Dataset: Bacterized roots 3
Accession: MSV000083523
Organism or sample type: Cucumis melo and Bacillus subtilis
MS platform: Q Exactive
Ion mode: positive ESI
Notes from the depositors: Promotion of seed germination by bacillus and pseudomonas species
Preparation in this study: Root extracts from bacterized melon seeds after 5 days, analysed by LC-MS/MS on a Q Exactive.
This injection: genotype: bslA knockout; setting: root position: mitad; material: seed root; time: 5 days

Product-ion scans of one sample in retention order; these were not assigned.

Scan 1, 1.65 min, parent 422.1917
109.0549	120
108.0524	376
107.0491	999

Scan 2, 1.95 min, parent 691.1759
539.1276	78
483.1169	224
395.0854	749
377.0750	185
317.0536	254
275.0429	219
261.0280	88
257.0341	332
233.0333	367
219.0171	450
215.0225	79
201.0067	594
191.0227	332
177.0072	193
173.0122	999
158.9962	224
149.0125	57
131.0016	81
116.9859	62
112.9906	68
107.0491	474
98.9753	156

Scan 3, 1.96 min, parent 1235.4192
629.2037	999
361.1101	826
245.0627	752
227.0529	32
107.0490	382

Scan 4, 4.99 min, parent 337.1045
337.1045	999
188.9593	39

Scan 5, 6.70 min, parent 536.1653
503.1080	35
415.0368	164
359.0291	103
344.9759	139
299.0611	999
283.0289	50
281.0504	105
239.0952	81
225.0425	51
223.0639	39
167.0554	329
149.0445	88
91.0573	130
